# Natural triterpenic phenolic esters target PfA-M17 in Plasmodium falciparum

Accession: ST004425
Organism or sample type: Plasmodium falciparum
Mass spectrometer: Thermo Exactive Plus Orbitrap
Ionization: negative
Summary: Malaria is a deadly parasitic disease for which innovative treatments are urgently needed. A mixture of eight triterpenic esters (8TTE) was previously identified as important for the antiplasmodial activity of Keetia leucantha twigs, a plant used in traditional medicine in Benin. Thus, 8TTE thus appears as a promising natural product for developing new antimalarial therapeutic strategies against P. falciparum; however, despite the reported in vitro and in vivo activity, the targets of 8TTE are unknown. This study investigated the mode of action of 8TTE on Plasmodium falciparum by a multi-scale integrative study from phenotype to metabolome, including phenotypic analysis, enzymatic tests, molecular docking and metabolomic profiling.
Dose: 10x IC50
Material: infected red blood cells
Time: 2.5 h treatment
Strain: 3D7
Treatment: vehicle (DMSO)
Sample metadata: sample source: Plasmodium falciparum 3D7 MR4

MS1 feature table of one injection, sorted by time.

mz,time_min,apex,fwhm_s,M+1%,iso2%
449.337,20.67,5.5e5,29,-,-
569.451,20.67,5.1e5,3,-,-
639.540,20.67,4.1e5,4,-,-
277.180,20.67,3.9e5,7,-,-
379.259,20.68,1.6e6,6,23,-
419.290,20.68,1.6e6,39,-,-
439.279,20.68,1.2e6,6,25,-
415.352,20.68,1.1e6,8,24,-
655.488,20.68,1.0e6,3,34,-
360.274,20.68,5.0e5,7,-,-
406.235,20.69,7.9e5,6,25,-
654.503,20.69,8.0e5,8,39,-
626.509,20.69,3.9e5,4,-,-
269.222,20.70,1.1e6,5,-,-
568.467,20.70,9.9e5,5,35,-
353.199,20.70,6.5e5,5,-,-
283.228,20.70,5.3e5,3,-,-
324.253,20.71,8.4e5,10,-,-
466.363,20.71,8.4e5,6,35,-
428.347,20.71,5.1e5,11,-,-
635.509,20.71,4.0e5,5,-,-
430.363,20.72,1.3e6,7,27,-
344.258,20.72,1.2e6,4,31,-
389.262,20.72,1.2e6,5,-,-
293.186,20.72,8.2e5,4,-,-
412.287,20.72,7.1e5,12,-,-
388.266,20.72,6.2e5,4,-,-
566.451,20.72,5.0e5,6,-,-
691.571,20.72,4.2e5,4,-,-
397.305,20.73,4.1e6,11,24,-
341.279,20.73,3.6e6,7,20,-
449.300,20.73,3.5e6,4,31,-
567.483,20.73,2.9e6,3,32,-
625.524,20.73,1.3e6,4,32,-
319.214,20.73,1.1e6,4,-,-
285.244,20.73,1.0e6,5,-,-
481.362,20.73,8.3e5,13,29,-
485.277,20.73,7.6e5,4,28,38
698.613,20.73,7.2e5,4,43,-
637.524,20.73,6.8e5,4,38,-
621.529,20.73,6.1e5,4,-,-
310.237,20.73,5.3e5,8,-,-
375.277,20.73,4.6e5,15,-,-
510.389,20.73,4.5e5,11,-,-
512.404,20.73,4.4e5,6,-,-
370.342,20.73,4.3e5,7,-,-
707.566,20.73,4.0e5,4,-,-
321.211,20.73,3.8e5,3,-,-
450.345,20.74,2.2e6,6,-,-
336.253,20.74,2.1e6,5,21,-
377.256,20.74,1.7e6,6,15,29
379.295,20.74,1.0e6,19,-,-
569.498,20.74,9.6e5,3,-,-
452.342,20.74,6.2e5,4,-,-
420.293,20.74,4.0e5,39,-,-
459.306,20.74,3.9e5,4,-,-
373.261,20.75,1.5e6,6,22,31
474.389,20.75,1.4e6,6,33,-
498.425,20.75,7.5e5,25,27,-
493.363,20.75,7.5e5,11,28,-
414.368,20.75,6.2e5,7,-,-
373.305,20.75,6.2e5,6,-,-
321.230,20.75,4.9e5,4,-,-
705.550,20.75,4.7e5,4,-,-
479.347,20.75,4.3e5,60,-,-
334.238,20.76,3.2e6,6,21,-
451.353,20.76,1.4e6,10,31,-
413.373,20.76,1.2e6,10,26,-
380.279,20.76,1.1e6,8,24,-
285.253,20.76,6.8e5,4,-,-
448.304,20.76,4.6e5,4,-,-
320.258,20.77,5.7e5,6,-,-
397.225,20.77,4.8e5,4,-,-
652.535,20.77,4.4e5,6,-,-
356.235,20.77,4.1e5,5,-,-
387.285,20.78,2.1e6,8,20,-
455.347,20.78,1.4e6,17,-,-
392.243,20.78,1.3e6,5,19,-
385.342,20.78,1.2e6,8,25,-
414.284,20.78,1.1e6,13,30,-
457.282,20.78,9.3e5,7,30,36
363.241,20.78,8.7e5,7,26,29
481.326,20.79,2.8e6,6,25,-
281.247,20.79,2.4e6,10,-,-
327.264,20.79,9.0e5,8,-,-
374.305,20.79,8.5e5,11,28,-
335.209,20.79,5.1e5,8,-,-
316.227,20.79,4.1e5,8,-,-
445.306,20.81,1.6e6,6,29,-
391.331,20.81,3.8e5,7,-,-
404.267,20.82,2.2e6,5,18,32
377.279,20.82,1.3e6,11,23,-
456.342,20.82,9.2e5,6,21,-
306.242,20.82,5.4e5,6,-,-
723.561,20.82,5.1e5,3,-,-
282.251,20.82,5.0e5,9,-,-
740.587,20.82,3.9e5,3,-,-
595.441,20.82,3.8e5,4,-,-
451.316,20.83,1.6e6,29,27,-
424.342,20.83,7.5e5,8,29,-
250.144,20.84,6.8e5,4,-,-
438.332,20.84,5.1e5,6,-,-
391.295,20.84,4.2e5,27,-,-
554.524,20.84,4.1e5,16,-,-
346.249,20.84,4.1e5,7,-,-
453.332,20.84,3.6e6,7,25,-
433.306,20.84,1.9e6,6,21,-
526.457,20.84,1.8e6,12,36,-
482.358,20.84,9.5e5,9,27,-
458.314,20.84,6.8e5,9,-,-
359.246,20.84,4.1e5,6,-,-
407.326,20.85,3.3e6,8,26,-
447.306,20.85,1.5e6,6,-,-
422.337,20.85,6.9e5,10,29,-
443.303,20.86,2.8e6,6,31,27
342.264,20.86,2.6e6,6,20,-
429.331,20.86,2.5e6,6,24,-
355.295,20.86,2.3e6,11,-,-
391.272,20.86,1.2e6,7,17,30
431.310,20.86,8.1e5,7,-,-
263.212,20.86,6.5e5,6,-,-
405.287,20.86,5.4e5,10,-,-
634.477,20.86,4.3e5,6,-,-
443.383,20.87,2.1e6,5,28,-
373.269,20.87,1.1e6,6,17,-
455.266,20.87,3.9e5,6,-,-
497.357,20.87,3.8e5,42,-,-
430.279,20.88,4.0e6,5,24,5
421.378,20.88,8.4e5,14,-,-
431.302,20.88,7.4e5,7,-,-
362.269,20.88,5.8e5,6,-,-
445.290,20.88,5.3e5,6,-,-
410.362,20.88,4.1e5,5,-,-
275.164,20.88,4.1e5,7,-,-
323.269,20.89,6.3e5,10,-,-
295.238,20.89,5.0e5,5,-,-
391.253,20.89,4.7e5,6,-,-
347.269,20.89,3.9e5,11,-,-
471.261,20.89,3.9e5,6,-,-
435.285,20.90,1.6e6,5,26,43
716.520,20.90,1.3e6,84,42,-
417.287,20.90,7.6e5,10,-,-
381.311,20.90,6.8e5,20,26,-
305.211,20.90,6.5e5,8,-,-
403.316,20.90,4.0e5,6,-,-
568.503,20.91,2.0e6,10,35,-
461.321,20.91,9.3e5,8,-,-
810.525,20.91,6.7e5,61,52,-
330.219,20.91,5.7e5,6,-,-
267.195,20.91,4.7e5,10,-,-
436.316,20.91,4.1e5,21,-,-
262.180,20.92,8.2e5,7,-,-
376.261,20.93,2.0e6,5,23,-
429.368,20.93,6.7e5,5,24,-
343.259,20.94,2.3e6,6,20,-
483.378,20.94,1.6e6,6,30,-
512.441,20.94,1.2e6,8,28,-
499.373,20.94,1.1e6,7,27,-
455.383,20.94,1.0e6,8,27,-
369.311,20.94,8.2e5,20,22,-
382.295,20.94,5.0e5,10,-,-
459.334,20.94,4.7e5,5,-,-
468.342,20.94,4.0e5,17,-,-
417.295,20.94,3.9e5,8,-,-
283.274,20.95,9.2e5,6,18,-
353.316,20.95,8.2e5,6,25,-
475.329,20.95,7.3e5,5,27,-
294.242,20.95,6.8e5,7,-,-
390.288,20.95,6.7e5,5,-,-
344.279,20.95,5.1e5,6,-,-
325.183,20.96,1.7e6,7,20,-
378.246,20.96,4.6e5,5,-,-
441.287,20.97,6.2e5,6,46,27
405.310,20.98,8.7e5,8,26,-
414.332,20.98,7.4e5,6,22,-
252.232,20.98,6.1e5,5,-,-
460.366,20.98,4.4e5,7,-,-
297.253,20.98,4.2e5,8,-,-
429.323,20.99,5.8e5,6,-,-
484.410,20.99,2.0e6,8,29,-
393.347,20.99,1.4e6,8,25,-
496.373,20.99,7.7e5,8,33,-
472.329,20.99,7.1e5,6,-,-
297.242,20.99,6.4e5,5,-,-
436.352,20.99,4.3e5,9,-,-
374.264,21.01,7.9e5,6,-,-
399.357,21.02,2.0e6,8,25,-
448.305,21.02,6.9e5,5,24,-
465.331,21.04,3.9e6,8,29,5
337.285,21.04,3.4e6,7,22,-
373.261,21.04,1.7e6,7,-,-
334.285,21.04,1.3e6,7,21,-
596.571,21.04,6.1e5,8,41,-
447.334,21.05,1.4e6,7,27,26
568.430,21.05,1.1e6,7,30,-
457.363,21.05,1.0e6,7,24,-
477.367,21.05,7.7e5,14,29,-
387.321,21.05,6.8e5,5,-,-
713.576,21.05,6.0e5,3,39,-
323.233,21.05,4.0e5,7,-,-
